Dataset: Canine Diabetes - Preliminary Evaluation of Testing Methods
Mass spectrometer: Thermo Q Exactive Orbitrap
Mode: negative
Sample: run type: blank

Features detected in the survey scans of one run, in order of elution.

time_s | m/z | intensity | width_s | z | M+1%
38 | 568.8360 | 4.0e4 | 3 | - | -
38 | 478.8384 | 3.9e4 | 3 | - | -
38 | 732.8128 | 2.4e4 | 1 | - | -
38 | 662.8119 | 2.2e4 | 2 | - | -
39 | 308.9152 | 1.0e5 | 3 | - | -
39 | 584.8657 | 7.4e4 | 2 | - | -
39 | 598.8537 | 6.8e4 | 2 | - | -
39 | 596.8358 | 6.2e4 | 2 | - | -
39 | 510.8847 | 6.1e4 | 1 | - | -
39 | 720.8436 | 4.1e4 | 1 | - | -
39 | 602.8466 | 3.2e4 | 2 | - | -
39 | 680.8095 | 2.9e4 | 1 | - | -
39 | 802.8098 | 2.7e4 | 1 | - | -
39 | 322.9140 | 2.4e4 | 2 | - | -
39 | 692.8368 | 2.4e4 | 1 | - | -
39 | 594.8215 | 2.4e4 | 2 | - | -
39 | 576.8527 | 2.0e4 | 1 | - | -
39 | 324.9061 | 1.9e4 | 3 | - | -
39 | 516.8779 | 1.2e5 | 1 | - | -
39 | 586.8816 | 1.1e5 | 1 | 1 | 17
39 | 374.9076 | 1.0e5 | 2 | - | -
39 | 170.9442 | 1.0e5 | 3 | - | -
39 | 292.9507 | 9.5e4 | 2 | - | -
39 | 340.9366 | 9.1e4 | 3 | - | -
39 | 442.8965 | 8.5e4 | 2 | - | -
39 | 724.8728 | 8.2e4 | 1 | - | -
39 | 654.8684 | 8.0e4 | 1 | - | -
39 | 468.8860 | 7.4e4 | 2 | - | -
39 | 446.8751 | 7.2e4 | 2 | - | -
39 | 514.8597 | 7.2e4 | 1 | - | -
39 | 580.8658 | 6.5e4 | 2 | 1 | 11
39 | 514.8968 | 6.0e4 | 2 | - | -
39 | 652.8562 | 5.8e4 | 1 | - | -
39 | 490.8658 | 5.6e4 | 2 | - | -
39 | 155.9914 | 5.3e4 | 2 | - | -
39 | 722.8573 | 5.3e4 | 1 | - | -
39 | 666.8419 | 5.2e4 | 2 | - | -
39 | 116.9343 | 4.8e4 | 2 | - | -
39 | 792.8592 | 4.0e4 | 1 | - | -
39 | 790.8441 | 3.9e4 | 1 | - | -
